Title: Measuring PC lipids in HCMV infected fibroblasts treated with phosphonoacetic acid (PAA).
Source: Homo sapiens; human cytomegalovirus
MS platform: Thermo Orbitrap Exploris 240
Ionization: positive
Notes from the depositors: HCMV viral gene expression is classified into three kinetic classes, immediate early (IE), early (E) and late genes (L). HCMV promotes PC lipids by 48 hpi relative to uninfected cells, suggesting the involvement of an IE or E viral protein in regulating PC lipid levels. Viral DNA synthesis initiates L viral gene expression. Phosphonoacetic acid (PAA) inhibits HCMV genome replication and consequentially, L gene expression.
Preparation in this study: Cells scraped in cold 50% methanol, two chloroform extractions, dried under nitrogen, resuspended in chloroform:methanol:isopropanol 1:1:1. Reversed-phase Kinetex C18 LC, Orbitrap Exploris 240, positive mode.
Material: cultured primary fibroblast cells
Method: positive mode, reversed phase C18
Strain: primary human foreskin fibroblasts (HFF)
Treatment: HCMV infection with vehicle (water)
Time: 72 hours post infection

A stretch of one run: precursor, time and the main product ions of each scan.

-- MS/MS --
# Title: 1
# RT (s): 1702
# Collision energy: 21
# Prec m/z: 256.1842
256.1842/100.0
194.0094/15.0
203.0854/8.4
202.0655/1.8
191.9896/1.6
62.9234/1.4
89.1074/1.4
180.1059/1.3
79.0623/1.3

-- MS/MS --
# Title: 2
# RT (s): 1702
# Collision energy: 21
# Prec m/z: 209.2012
209.2012/100.0
203.0851/9.4
149.0234/2.7
173.1550/1.9
120.0439/1.8
121.9612/1.7
70.8978/1.7
55.0330/1.6
122.1321/1.6

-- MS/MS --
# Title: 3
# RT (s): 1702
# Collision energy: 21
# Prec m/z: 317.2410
102.1276/100.0
203.0859/90.6
299.1624/23.0
252.7506/21.6
285.9319/20.9
208.8567/18.7
163.1350/18.0
217.1622/17.3

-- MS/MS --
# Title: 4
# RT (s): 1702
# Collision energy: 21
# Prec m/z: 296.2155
296.2155/100.0
207.1853/31.3
203.0851/30.7
125.1075/20.7
55.9779/6.1
139.8523/6.1

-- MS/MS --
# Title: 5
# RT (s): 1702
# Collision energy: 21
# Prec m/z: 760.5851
184.0734/100.0
760.5858/33.0
203.0855/31.5
299.0622/25.3
281.0517/20.0
431.0876/17.8
361.0254/14.0
359.0288/13.2
416.0386/12.6
149.0447/12.1
504.1092/12.0
429.0894/11.1
417.0369/9.4
225.0424/7.8
300.0621/7.7
205.9899/6.9
430.0886/6.7
637.5832/6.6
99.1115/6.4
98.0325/6.3
128.0230/5.5

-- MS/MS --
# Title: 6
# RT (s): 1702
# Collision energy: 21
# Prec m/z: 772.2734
772.2692/100.0
462.0997/47.9
316.0904/37.5
466.0133/36.5
563.4011/36.4
348.3409/34.2
180.1171/33.6

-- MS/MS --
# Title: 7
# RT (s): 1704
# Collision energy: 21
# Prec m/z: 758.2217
758.2213/100.0
299.0617/37.9
415.0347/15.9
355.0705/15.8
359.0287/15.2
281.0511/15.0
184.0737/14.6
429.0884/13.7
503.1090/12.6
239.0954/8.2
149.0448/7.6
221.0842/7.0
341.0179/4.9
225.0428/4.7
167.0557/3.8
208.1992/2.6
132.0126/2.5
94.0700/2.5

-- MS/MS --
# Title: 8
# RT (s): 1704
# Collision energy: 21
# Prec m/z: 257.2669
257.2668/100.0
208.0349/5.3
248.1332/5.1
90.0234/5.0
176.9637/5.0
53.0561/4.9
59.9105/4.9

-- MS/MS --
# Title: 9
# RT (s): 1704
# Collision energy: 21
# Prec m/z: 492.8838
102.1277/100.0
158.9641/18.7
421.1292/6.6
492.8827/6.5
196.9000/5.1
82.8727/4.9
259.0890/4.9
173.8905/4.8
66.0081/4.8
107.0336/4.7
429.4390/4.5
265.9677/4.5
102.9402/4.5
141.9692/4.3

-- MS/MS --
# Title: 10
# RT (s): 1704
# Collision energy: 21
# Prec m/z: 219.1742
219.1740/100.0
78.0349/6.9
58.0423/6.4
64.0568/5.8
176.1048/5.6

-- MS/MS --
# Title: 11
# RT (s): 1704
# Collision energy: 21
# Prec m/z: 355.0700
355.0694/100.0
203.0853/71.9
285.0091/15.0
73.0469/13.0
327.9549/9.7
225.0157/8.9
116.0061/8.6
315.6886/8.1

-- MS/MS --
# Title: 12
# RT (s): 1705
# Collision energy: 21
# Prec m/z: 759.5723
299.0620/100.0
359.0291/63.1
416.0380/42.4
281.0516/42.0
429.0884/38.6
504.1077/38.4
360.0291/38.1
430.0904/35.6
221.0845/32.2
149.0454/31.0
355.0716/30.2
415.0367/29.8
300.0632/29.7
356.0713/29.0
167.0556/24.6
503.1093/24.0
225.0432/20.5
301.0596/19.8
361.0267/19.0
282.0518/17.9
357.0669/17.1
239.0957/16.7

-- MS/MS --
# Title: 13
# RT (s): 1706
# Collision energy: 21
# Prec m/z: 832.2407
832.2385/100.0
355.0698/46.4
299.0619/20.0
415.0385/9.0
221.0846/8.8
239.0952/8.3
359.0292/8.2
429.0895/7.5
108.0366/6.7
503.1060/6.3
820.8748/6.1
190.1113/6.0
281.0512/5.8
642.0699/5.5
239.7260/5.5
137.8350/5.4

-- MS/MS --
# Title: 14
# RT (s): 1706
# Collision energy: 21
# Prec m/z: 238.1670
238.1673/100.0
131.0856/19.1
132.0888/17.6
202.0655/10.1
201.8585/7.1
70.0316/6.4

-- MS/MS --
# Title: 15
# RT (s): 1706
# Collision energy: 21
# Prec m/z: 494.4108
203.0861/100.0
341.2903/19.3
153.8774/18.1
178.0046/17.5
102.0672/15.5

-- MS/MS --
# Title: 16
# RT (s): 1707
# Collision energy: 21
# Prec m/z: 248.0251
248.0253/100.0
203.0851/72.7
174.9729/19.3
118.9597/11.3

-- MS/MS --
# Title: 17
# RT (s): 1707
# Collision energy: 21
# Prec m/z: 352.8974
80.9480/100.0
230.2648/68.8
105.0567/59.6
98.9293/55.8
72.0428/55.6

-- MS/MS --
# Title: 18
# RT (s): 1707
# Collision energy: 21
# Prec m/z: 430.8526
158.9639/100.0
428.4228/20.4
220.0202/20.2
142.1626/16.7
70.0432/15.5
99.1264/14.9

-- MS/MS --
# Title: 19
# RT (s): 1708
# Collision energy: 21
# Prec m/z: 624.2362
624.2356/100.0
221.0847/70.0
565.3015/32.4
562.0833/31.4
299.0610/30.3
325.1747/29.1
308.3727/28.5

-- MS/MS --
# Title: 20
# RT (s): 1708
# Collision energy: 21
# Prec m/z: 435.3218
202.0775/100.0
54.9772/16.9
212.2722/16.1
168.1075/15.4
419.7282/14.9
132.1447/14.1
206.9260/13.0

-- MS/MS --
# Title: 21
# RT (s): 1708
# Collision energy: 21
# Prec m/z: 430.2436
202.0776/100.0
158.9641/76.7
430.2436/42.5
203.0843/29.6
379.9310/24.7
360.0279/22.9
224.7728/21.9
208.9523/21.3
67.0882/20.6
311.0200/20.5
55.0586/19.2
270.0851/19.0
158.8295/17.6
168.9230/17.1

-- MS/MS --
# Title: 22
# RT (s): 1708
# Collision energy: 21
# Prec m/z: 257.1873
257.1876/100.0
202.0778/51.9
51.9747/9.1
201.2245/8.0

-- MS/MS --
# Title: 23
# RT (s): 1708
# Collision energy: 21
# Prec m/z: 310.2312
202.0775/100.0
310.2316/81.4
207.1862/42.0
107.1475/17.1
165.9515/16.6
60.0877/16.4
255.9111/14.7
109.9702/14.5

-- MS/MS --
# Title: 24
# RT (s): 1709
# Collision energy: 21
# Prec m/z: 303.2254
202.0776/100.0
102.1278/51.9
82.9812/16.3
55.0755/15.5
83.8990/13.7

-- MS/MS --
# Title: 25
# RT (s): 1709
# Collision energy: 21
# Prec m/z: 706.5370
202.0777/100.0
311.8006/15.2
86.0723/14.1
557.9571/13.6
134.0959/13.6

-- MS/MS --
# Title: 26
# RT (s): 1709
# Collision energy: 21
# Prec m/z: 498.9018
202.0778/100.0
206.5113/16.8
62.5273/14.6
460.1259/14.1
114.2421/13.8
73.9110/13.7
55.7803/13.2

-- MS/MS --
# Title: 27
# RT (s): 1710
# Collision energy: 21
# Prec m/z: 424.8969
202.0779/100.0
158.9641/91.9
424.8967/47.5
203.0842/30.9
195.7905/21.9
90.9762/20.4
135.1658/16.7

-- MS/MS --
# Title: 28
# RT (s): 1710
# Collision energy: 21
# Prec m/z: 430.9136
202.0776/100.0
158.9638/89.3
98.9842/19.0
232.0111/15.3
63.9638/15.1

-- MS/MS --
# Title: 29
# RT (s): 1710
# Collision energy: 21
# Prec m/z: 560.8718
202.0772/100.0
158.9642/24.4
364.4141/15.4
179.1142/13.5
112.9906/11.7

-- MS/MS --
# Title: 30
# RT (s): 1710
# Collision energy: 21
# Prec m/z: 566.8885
202.0778/100.0
203.0811/22.3
146.9892/21.4
218.8099/18.7
152.0662/18.6
72.9964/18.0
340.7012/17.5
